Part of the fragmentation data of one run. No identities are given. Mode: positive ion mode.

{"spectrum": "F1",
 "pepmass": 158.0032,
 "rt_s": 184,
 "peak_list": {"158.0033": 2, "148.0186": 2, "130.0080": 1, "125.0028": 100, "106.9921": 60, "102.0917": 4, "97.0078": 36, "78.9974": 10}}

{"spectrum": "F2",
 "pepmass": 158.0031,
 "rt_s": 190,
 "peak_list": {"158.0032": 3, "148.0188": 2, "130.0083": 2, "125.0027": 100, "106.9921": 61, "102.0914": 3, "97.0078": 37, "78.9973": 13}}

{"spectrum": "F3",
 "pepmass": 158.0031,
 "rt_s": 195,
 "peak_list": {"158.0034": 3, "148.0184": 2, "130.0081": 2, "125.0027": 100, "106.9921": 58, "102.0916": 3, "97.0078": 38, "78.9973": 12}}

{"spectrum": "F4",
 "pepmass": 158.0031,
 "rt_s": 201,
 "peak_list": {"158.0034": 3, "148.0187": 2, "130.0081": 2, "125.0027": 100, "106.9921": 62, "102.0918": 3, "97.0078": 35, "78.9973": 12}}

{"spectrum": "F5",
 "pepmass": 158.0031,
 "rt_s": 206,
 "peak_list": {"158.0037": 3, "148.0188": 2, "130.0081": 2, "125.0027": 100, "106.9921": 60, "102.0915": 2, "97.0078": 38, "78.9973": 11}}

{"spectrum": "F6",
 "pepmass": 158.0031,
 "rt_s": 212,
 "peak_list": {"158.0032": 3, "148.0188": 2, "130.0082": 1, "125.0027": 100, "106.9921": 52, "102.0915": 4, "97.0078": 37, "78.9973": 11}}

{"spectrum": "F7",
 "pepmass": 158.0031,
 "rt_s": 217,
 "peak_list": {"158.0037": 3, "148.0186": 3, "130.0078": 1, "125.0027": 100, "106.9921": 62, "102.0913": 3, "97.0078": 37, "78.9973": 13}}

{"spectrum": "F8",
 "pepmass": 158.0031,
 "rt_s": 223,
 "peak_list": {"158.0036": 3, "148.0187": 2, "130.0080": 2, "125.0027": 100, "106.9921": 58, "102.0916": 3, "97.0078": 38, "78.9973": 10}}

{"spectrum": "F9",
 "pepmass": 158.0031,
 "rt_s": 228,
 "peak_list": {"158.0032": 2, "148.0192": 3, "130.0080": 2, "125.0027": 100, "106.9921": 56, "102.0915": 4, "97.0078": 36, "78.9973": 13}}

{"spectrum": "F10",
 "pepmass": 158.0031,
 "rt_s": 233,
 "peak_list": {"158.0032": 3, "148.0186": 3, "130.0081": 2, "125.0027": 100, "106.9921": 57, "102.0916": 3, "97.0078": 35, "78.9974": 13}}

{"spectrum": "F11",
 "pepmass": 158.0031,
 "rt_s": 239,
 "peak_list": {"158.0033": 2, "148.0188": 2, "130.0079": 2, "125.0027": 100, "106.9921": 58, "102.0915": 4, "97.0078": 34, "78.9974": 13}}

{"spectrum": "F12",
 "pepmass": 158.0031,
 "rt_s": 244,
 "peak_list": {"158.0029": 3, "148.0188": 3, "125.0027": 100, "106.9921": 58, "102.0913": 3, "97.0078": 36, "78.9974": 10}}

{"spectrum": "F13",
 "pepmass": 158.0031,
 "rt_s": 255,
 "peak_list": {"158.0032": 3, "148.0188": 2, "130.0083": 2, "125.0027": 100, "106.9921": 59, "102.0916": 4, "97.0078": 37, "78.9973": 12}}

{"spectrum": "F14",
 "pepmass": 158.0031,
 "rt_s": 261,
 "peak_list": {"158.0030": 2, "148.0186": 3, "130.0081": 2, "125.0027": 100, "106.9921": 62, "102.0913": 5, "97.0078": 41, "78.9973": 12}}

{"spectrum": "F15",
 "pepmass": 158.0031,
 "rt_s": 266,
 "peak_list": {"158.0033": 3, "148.0186": 1, "125.0027": 100, "106.9921": 59, "102.0915": 4, "97.0078": 34, "78.9973": 12}}

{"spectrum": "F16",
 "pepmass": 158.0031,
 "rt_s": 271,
 "peak_list": {"158.0033": 2, "148.0188": 2, "130.0081": 2, "125.0026": 100, "106.9921": 57, "102.0914": 5, "97.0077": 35, "78.9973": 10}}

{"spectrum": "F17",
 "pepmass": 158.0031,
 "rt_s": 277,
 "peak_list": {"158.0032": 2, "148.0189": 4, "130.0078": 2, "125.0027": 100, "106.9921": 59, "102.0916": 5, "97.0078": 39, "78.9973": 11}}

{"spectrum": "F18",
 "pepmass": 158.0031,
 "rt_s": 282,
 "peak_list": {"158.0028": 4, "148.0186": 2, "125.0027": 100, "106.9921": 62, "102.0916": 4, "97.0078": 37, "78.9973": 12}}

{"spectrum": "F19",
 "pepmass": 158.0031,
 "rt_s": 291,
 "peak_list": {"158.0033": 3, "148.0186": 3, "130.0083": 2, "125.0027": 100, "106.9921": 64, "102.0916": 5, "97.0077": 35, "78.9973": 12}}

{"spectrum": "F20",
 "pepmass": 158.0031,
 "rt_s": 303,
 "peak_list": {"158.0036": 2, "148.0184": 2, "130.0080": 2, "125.0027": 100, "106.9921": 57, "102.0915": 5, "97.0078": 32, "78.9973": 12}}

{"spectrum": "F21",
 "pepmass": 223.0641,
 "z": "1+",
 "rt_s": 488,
 "peak_list": {"223.0636": 64, "199.9967": 29, "198.9937": 4, "179.1256": 8, "177.0548": 25, "176.9809": 39, "149.0237": 100, "120.0525": 5, "119.0495": 6, "93.0700": 4}}

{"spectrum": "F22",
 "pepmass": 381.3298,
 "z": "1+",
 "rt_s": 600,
 "peak_list": {"381.3304": 100, "365.2980": 2, "363.3196": 7, "253.7772": 1, "224.0068": 1, "222.2539": 1, "145.0429": 14, "131.0272": 2, "129.0480": 15, "116.0660": 1}}

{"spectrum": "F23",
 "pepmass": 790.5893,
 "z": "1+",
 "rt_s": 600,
 "peak_list": {"391.4345": 4, "379.2908": 4, "371.2907": 4, "341.1302": 4, "291.2192": 4, "233.1755": 8, "185.0769": 8, "184.0735": 36, "181.8312": 3, "175.1331": 36, "117.0910": 100, "115.0754": 15, "98.0949": 4, "86.0966": 5}}

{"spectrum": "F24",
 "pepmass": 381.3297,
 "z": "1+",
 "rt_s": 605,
 "peak_list": {"381.3302": 100, "365.2967": 2, "363.3204": 6, "347.2881": 1, "217.0658": 1, "145.0431": 17, "129.0481": 11, "113.0167": 1, "110.9192": 1, "102.9294": 1}}

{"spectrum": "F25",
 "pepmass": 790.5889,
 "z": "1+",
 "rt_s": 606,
 "peak_list": {"645.0992": 7, "594.4181": 6, "233.1768": 7, "186.0779": 7, "185.0760": 6, "184.0735": 77, "175.1331": 33, "117.0911": 100, "115.0756": 25, "107.0214": 5}}

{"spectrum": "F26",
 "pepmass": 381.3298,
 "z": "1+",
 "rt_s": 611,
 "peak_list": {"381.3304": 100, "372.8115": 1, "365.2979": 3, "363.3206": 7, "347.2883": 1, "145.0431": 17, "129.0480": 14}}

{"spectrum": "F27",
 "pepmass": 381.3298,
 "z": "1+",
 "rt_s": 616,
 "peak_list": {"381.3302": 100, "365.3001": 4, "363.3186": 8, "347.2872": 1, "145.0431": 18, "141.8569": 1, "131.0272": 1, "129.0481": 11, "113.0170": 1, "95.0163": 1}}

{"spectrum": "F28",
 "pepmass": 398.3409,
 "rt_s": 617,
 "peak_list": {"357.1496": 6, "264.2682": 32, "262.2528": 16, "184.0738": 100, "124.9999": 7, "124.1600": 3, "86.0968": 6, "80.0834": 3}}

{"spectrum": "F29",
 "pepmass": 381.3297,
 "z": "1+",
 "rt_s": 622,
 "peak_list": {"381.3302": 100, "365.2998": 5, "363.3193": 7, "347.2892": 2, "342.3921": 1, "147.0220": 1, "145.0430": 16, "131.0273": 2, "129.0480": 15, "113.0164": 1}}

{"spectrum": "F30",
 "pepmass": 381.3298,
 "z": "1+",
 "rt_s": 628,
 "peak_list": {"381.3301": 100, "365.2993": 3, "363.3206": 6, "347.2874": 2, "147.0226": 1, "145.0430": 14, "131.0273": 2, "129.0480": 13}}

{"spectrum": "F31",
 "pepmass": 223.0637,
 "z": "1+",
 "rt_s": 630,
 "peak_list": {"223.0634": 34, "177.0543": 8, "158.9724": 9, "149.0235": 100, "78.9394": 4}}

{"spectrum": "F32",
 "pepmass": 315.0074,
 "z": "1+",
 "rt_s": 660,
 "peak_list": {"315.0078": 100, "282.0279": 1, "179.9941": 12, "165.9783": 16, "149.0602": 3, "149.0297": 3, "148.0217": 2}}

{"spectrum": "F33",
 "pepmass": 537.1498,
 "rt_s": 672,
 "peak_list": {"355.0704": 2, "310.3104": 2, "299.3055": 24, "299.0616": 1, "282.2792": 100, "281.2952": 31, "254.2484": 2, "91.0575": 1}}

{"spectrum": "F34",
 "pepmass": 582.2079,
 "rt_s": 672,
 "peak_list": {"537.5360": 25, "310.3108": 2, "299.3055": 26, "282.2792": 100, "281.2953": 35, "254.2473": 2}}

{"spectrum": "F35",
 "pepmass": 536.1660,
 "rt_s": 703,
 "peak_list": {"503.1084": 5, "447.3475": 1, "415.0370": 14, "359.0291": 10, "344.9783": 17, "311.2948": 1, "299.0617": 100, "283.0310": 6, "281.0511": 11, "239.0951": 7, "225.0433": 4, "223.0646": 5, "221.0847": 2, "167.0558": 24, "149.0451": 14, "91.0576": 14}}

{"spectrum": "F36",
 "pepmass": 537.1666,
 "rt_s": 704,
 "peak_list": {"504.1081": 3, "416.0384": 6, "415.0370": 2, "360.0303": 4, "359.0278": 2, "345.9781": 7, "344.9774": 4, "300.0623": 33, "299.3054": 25, "299.0615": 31, "283.0297": 2, "282.2792": 100, "282.0512": 4, "281.2952": 34, "281.0513": 2, "240.0965": 2, "239.0951": 3, "225.0428": 1, "168.0560": 4, "167.0558": 13, "150.0452": 1, "149.0452": 5, "91.0575": 6}}

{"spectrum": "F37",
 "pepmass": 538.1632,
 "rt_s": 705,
 "peak_list": {"505.1071": 9, "447.3469": 2, "417.0364": 22, "415.0375": 5, "361.0273": 12, "359.0293": 3, "346.9748": 16, "345.9770": 3, "344.9776": 8, "301.0593": 98, "300.3085": 8, "300.0627": 32, "299.3051": 21, "299.0617": 82, "299.0280": 3, "285.0299": 2, "283.2826": 46, "283.0523": 2, "283.0267": 3, "282.2779": 100, "281.2952": 34, "281.0519": 8, "241.0928": 6, "239.0956": 9, "225.0433": 13, "223.0641": 16, "221.0843": 2, "169.0525": 11, "168.0567": 8, "167.0559": 37, "151.0421": 3, "150.0452": 3, "149.0453": 17, "133.0859": 2, "93.0544": 2, "91.0576": 23}}

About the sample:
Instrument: Q-Exactive
Run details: method: Q-Exactive LC-MS/MS; run type: blank
Project: DOM Scripps Pier - 02162016
